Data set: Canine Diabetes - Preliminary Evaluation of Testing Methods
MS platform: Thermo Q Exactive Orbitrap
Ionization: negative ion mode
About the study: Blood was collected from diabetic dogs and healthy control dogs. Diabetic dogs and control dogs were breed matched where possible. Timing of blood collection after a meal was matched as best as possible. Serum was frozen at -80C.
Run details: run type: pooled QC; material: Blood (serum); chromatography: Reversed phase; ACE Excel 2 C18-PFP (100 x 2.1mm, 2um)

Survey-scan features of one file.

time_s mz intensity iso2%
600 98.024 6.8e4 -
600 137.024 1.8e5 -
600 90.980 3.5e4 -
600 155.071 4.5e4 -
601 228.160 1.0e5 -
601 193.090 3.5e4 -
602 387.117 4.8e4 -
603 211.098 4.4e4 -
603 260.114 1.1e5 -
603 186.041 8.9e4 -
604 125.036 8.0e4 -
604 98.024 7.4e4 -
604 141.031 5.1e4 -
604 123.020 4.3e4 -
604 156.975 3.3e4 -
605 92.928 6.5e4 -
605 253.108 4.7e4 -
607 84.990 3.4e4 -
609 143.035 1.1e5 -
609 260.114 8.1e4 -
609 186.041 8.1e4 -
609 121.041 4.4e4 -
612 98.024 7.5e4 -
612 533.130 4.9e4 -
612 182.896 3.5e4 -
612 116.035 4.4e4 -
614 347.244 2.0e5 2
615 159.103 4.9e4 -
615 99.020 3.8e4 -
615 181.087 3.5e4 -
616 213.113 6.7e4 -
616 155.071 5.3e4 -
617 107.025 9.2e4 -
618 319.130 8.4e4 -
618 264.012 6.6e4 -
618 281.003 4.3e4 -
618 180.030 3.8e4 -
619 122.036 2.1e5 -
619 152.047 7.0e4 -
619 137.036 5.2e4 -
619 117.020 4.7e4 -
621 225.113 4.8e4 -
622 92.025 2.7e5 -
623 88.004 1.2e5 -
623 98.024 8.9e4 -
623 97.040 3.9e4 -
623 104.025 3.4e4 -
623 449.276 1.4e5 -
623 439.247 6.1e4 36
623 375.167 9.5e4 -
624 138.020 2.2e5 -
624 201.113 3.3e4 -
625 128.960 4.4e4 -
625 211.098 8.5e4 -
626 119.025 5.0e4 -
626 110.036 1.3e5 -
626 113.035 7.4e4 -
626 108.020 7.2e4 -
626 237.111 5.8e4 -
626 127.051 5.2e4 -
627 136.052 1.6e5 -
627 88.004 1.0e5 -
627 140.047 6.7e4 -
627 95.025 6.4e4 -
627 84.009 4.0e4 -
628 439.247 2.1e5 36
628 466.265 3.3e4 -
629 287.150 3.9e4 -
629 88.004 1.0e5 -
631 301.072 1.1e5 -
631 329.233 6.7e4 -
632 238.932 4.3e4 -
632 92.007 2.2e5 -
633 217.064 4.7e4 32
633 111.020 7.8e4 -
633 120.020 4.3e4 -
633 180.079 3.9e4 -
633 310.163 6.8e4 -
633 173.118 1.1e5 -
635 439.247 2.3e5 32
635 466.266 3.5e4 -
636 517.263 3.4e4 -
636 210.041 7.5e4 -
637 124.052 1.3e5 -
638 169.087 1.1e5 -
638 93.007 9.3e4 -
639 298.139 3.7e4 -
639 267.087 5.8e4 -
640 88.004 9.3e4 -
640 348.120 8.8e4 -
640 173.082 3.3e4 -
642 141.092 4.8e4 -
642 329.233 4.5e4 -
642 316.948 5.8e4 -
643 136.910 5.6e4 -
643 326.903 3.6e4 -
644 227.129 5.9e4 -
645 225.150 1.2e5 -
646 260.916 3.8e4 -
648 165.979 5.9e4 -
649 94.925 4.7e4 -
650 129.976 1.9e5 -
650 90.933 3.3e4 -
650 119.947 1.5e5 -
650 169.087 9.0e4 -
650 489.104 4.1e4 -
651 146.966 1.5e5 -
651 164.084 3.9e4 -
651 90.980 3.5e4 -
652 123.056 4.5e4 -
652 142.041 3.4e4 -
652 444.058 5.4e4 -
652 401.133 4.0e4 -
652 356.086 1.1e5 -
652 93.007 9.3e4 -
652 434.102 8.0e4 -
652 350.069 6.9e4 -
652 463.292 5.7e4 -
652 563.211 3.7e4 -
652 333.145 1.8e5 -
652 358.010 8.9e4 -
652 350.098 5.8e4 -
652 314.102 4.1e4 -
653 545.239 2.2e5 -
653 303.135 1.6e5 -
653 156.273 1.5e5 -
653 155.866 1.1e5 -
653 229.062 9.3e4 -
653 230.505 9.2e4 -
653 613.225 7.4e4 -
653 989.525 5.4e4 -
653 229.780 5.3e4 -
653 541.227 4.9e4 -
653 564.293 4.5e4 -
653 332.064 4.5e4 -
653 380.066 4.3e4 -
653 344.120 4.2e4 -
653 736.398 2.0e5 11
653 376.069 2.0e5 42
653 428.085 1.8e5 -
653 328.116 1.7e5 -
653 98.995 1.1e5 -
653 730.382 1.0e5 -
653 798.369 8.0e4 -
653 230.501 6.0e4 -
653 804.386 5.1e4 -
653 619.243 5.1e4 -
653 561.211 5.0e4 -
653 748.353 4.3e4 -
653 551.183 4.2e4 -
653 156.269 1.8e5 -
653 155.861 1.4e5 -
653 356.013 1.1e5 -
653 229.771 7.3e4 -
653 746.353 7.0e4 -
653 431.228 4.7e4 -
653 983.510 4.4e4 -
653 163.062 1.9e5 -
653 130.041 1.6e5 -
653 148.052 1.4e5 -
653 107.025 9.1e4 -
653 123.057 7.2e4 -
653 149.047 6.5e4 -
653 150.067 6.3e4 -
653 161.046 6.2e4 -
653 367.198 5.7e4 -
653 202.073 5.7e4 -
653 311.173 5.5e4 -
653 326.172 5.4e4 -
653 164.046 5.2e4 -
653 160.051 4.5e4 -
653 177.078 4.1e4 -
653 189.078 3.8e4 -
653 146.036 3.7e4 -
653 173.046 3.7e4 -
653 135.020 3.3e4 -
654 175.062 7.4e4 -
654 119.025 5.5e4 -
654 489.103 5.2e4 -
654 336.154 4.7e4 -
654 496.072 4.2e4 -
654 314.184 1.1e5 -
654 316.120 5.6e4 -
654 187.134 1.7e5 -
655 320.886 4.0e4 -
656 309.171 8.1e4 -
656 98.024 6.9e4 -
656 164.957 8.4e4 -
657 365.210 1.9e5 31
657 170.944 9.9e4 -
657 465.208 6.5e4 -
657 387.192 6.1e4 41
657 459.191 6.8e4 -
658 258.916 8.4e4 -
658 152.979 3.8e4 -
658 304.914 8.0e4 -
658 203.129 4.9e4 -
660 172.941 3.3e4 -
660 180.900 1.1e5 -
661 136.910 5.1e4 -
661 94.925 4.4e4 -
661 310.931 1.1e5 -
661 92.928 6.5e4 -
661 104.954 1.9e5 -
661 232.915 7.1e4 -
662 88.004 9.3e4 -
663 120.057 1.2e5 -
663 93.007 9.5e4 -
664 82.029 3.4e4 -
664 459.191 6.6e4 -
664 387.192 6.4e4 29
664 465.208 6.1e4 -
664 441.244 4.8e4 -
664 440.250 3.6e4 -
664 365.210 2.0e5 30
665 75.008 4.7e4 -
665 439.247 1.5e5 -
665 114.990 7.0e4 -
665 403.270 5.7e4 -
666 90.980 3.6e4 -
666 215.165 3.6e4 -
666 173.118 4.2e4 -
666 182.897 3.3e4 -
667 179.071 1.6e5 -
667 180.080 1.0e5 -
667 181.088 4.1e4 -
668 378.918 4.4e4 -
668 190.051 3.7e4 -
669 307.130 1.0e5 -
669 240.060 3.3e4 -
669 239.060 1.9e5 -
670 144.943 3.7e4 -
671 356.133 1.0e5 -
671 139.999 4.9e4 -
671 188.933 4.7e4 -
672 401.088 5.5e4 -
672 128.960 4.0e4 -
673 98.024 6.8e4 -
673 211.134 5.4e4 -
673 125.097 8.7e4 -
673 237.074 1.4e5 -
675 238.932 4.5e4 -
676 102.949 6.0e4 -
676 91.030 5.3e4 -
677 199.097 7.1e4 -
677 93.007 9.3e4 -
678 280.168 5.8e4 -
678 171.066 2.4e5 -
678 356.133 1.0e5 -
678 272.187 3.5e4 -
679 290.197 1.4e5 -
679 231.932 9.6e4 -
679 187.134 9.5e4 -
679 207.931 4.0e4 -
679 237.113 3.6e4 -
679 94.980 3.5e4 -
680 90.980 3.6e4 -
680 188.951 8.5e4 -
681 316.948 6.1e4 -
681 190.948 5.4e4 -
681 229.144 3.7e4 -
682 189.931 9.2e4 -
682 136.895 6.2e4 -
682 93.007 9.1e4 -
682 145.942 5.9e4 -
683 152.035 5.6e4 -
683 329.233 2.5e5 -
683 260.916 6.1e4 -
684 90.933 5.2e4 -
684 148.919 1.3e5 -
685 119.947 1.8e5 -
685 146.966 1.7e5 -
685 194.924 1.3e5 -
685 197.963 1.2e5 -
685 129.976 2.3e5 -
685 121.944 6.9e4 -
685 221.082 6.0e4 -
685 102.933 5.4e4 -
685 311.186 3.5e4 -
686 93.007 9.6e4 -
686 190.051 6.0e4 -
686 235.926 3.5e4 -
686 264.123 4.5e4 -
686 507.096 4.3e4 -
686 128.878 3.3e4 -
686 126.881 6.1e4 -
686 429.082 5.0e4 -
686 423.065 4.9e4 -
686 315.180 1.9e5 -
686 82.971 7.4e4 -
686 190.992 3.8e4 -
686 363.091 2.0e5 -
686 449.065 1.8e5 -
686 362.098 1.1e5 -
687 429.006 1.5e5 -
687 131.036 1.3e5 -
687 697.173 8.4e4 -
687 342.113 7.8e4 -
687 152.047 7.0e4 -
687 145.052 2.3e5 -
687 163.063 1.7e5 -
687 164.836 1.0e5 -
687 121.052 1.0e5 -
687 360.157 9.1e4 -
687 185.072 7.8e4 -
687 319.130 7.0e4 -
687 98.995 6.7e4 -
687 699.170 4.9e4 -
687 423.094 8.2e4 -
687 366.131 7.6e4 -
687 157.077 6.4e4 -
687 933.402 2.6e5 -
687 949.369 2.3e5 21
687 340.115 2.2e5 -
687 116.050 1.3e5 -
687 965.337 9.5e4 81
687 707.200 8.7e4 -
687 709.203 8.6e4 -
687 645.232 3.6e4 -
688 100.003 2.5e5 -
688 691.232 2.4e5 -
688 388.113 2.1e5 -
688 303.689 1.6e5 -
688 229.424 1.3e5 -
688 302.576 1.0e5 -
688 228.695 8.9e4 -
688 417.129 6.9e4 -
688 697.245 1.2e5 -
688 431.004 1.1e5 -
688 759.215 5.6e4 -
688 434.097 1.1e5 -
688 400.124 6.9e4 -
688 91.030 6.7e4 -
688 123.902 5.5e4 -
688 517.052 5.0e4 -
688 123.056 4.6e4 -
688 123.020 4.6e4 -
688 172.062 4.5e4 -
688 145.052 2.5e5 -
688 122.036 2.0e5 -
688 163.063 1.7e5 -
688 110.036 1.5e5 -
688 130.041 1.4e5 -
688 136.052 1.3e5 -
688 124.052 1.3e5 -
688 131.036 1.2e5 -
688 134.036 1.2e5 -
688 121.052 1.1e5 -
688 157.052 1.0e5 -
688 133.052 9.4e4 -
688 451.066 9.2e4 -
688 108.020 9.2e4 -
688 107.025 8.8e4 -
688 132.057 8.8e4 -
688 175.063 8.4e4 -
688 149.047 7.4e4 -
688 118.041 7.3e4 -
688 140.047 6.1e4 -
688 164.047 6.0e4 -
688 126.031 5.9e4 -
688 121.041 5.7e4 -
688 127.051 5.5e4 -
688 159.067 5.4e4 -
688 155.108 5.3e4 -
688 138.067 5.3e4 -
688 364.094 5.2e4 -
688 161.047 5.0e4 -
688 162.067 4.8e4 -
688 150.067 4.3e4 -
688 202.073 4.2e4 -
688 141.031 4.0e4 -
688 158.047 3.8e4 -
688 116.035 3.6e4 -
689 501.080 9.7e4 -
689 423.064 5.2e4 -
689 450.070 3.6e4 -
689 197.061 2.4e5 -
689 172.868 6.6e4 -
689 429.082 5.8e4 -
689 126.881 5.6e4 -
689 507.096 5.5e4 -
689 170.871 9.8e4 -
689 128.878 3.4e4 -
689 187.098 3.4e4 -
689 92.007 2.4e5 -
689 213.015 1.3e5 -
689 196.025 9.9e4 -
689 248.980 5.2e4 -
690 197.963 1.5e5 -
690 265.142 3.8e4 -
691 93.007 9.0e4 -
691 378.918 3.9e4 -
691 96.969 2.5e5 -
691 146.961 1.1e5 -
691 178.949 7.6e4 -
692 166.924 1.0e5 -
692 180.900 9.9e4 -
692 136.910 5.1e4 -
692 304.914 5.5e4 -
693 128.960 4.4e4 -
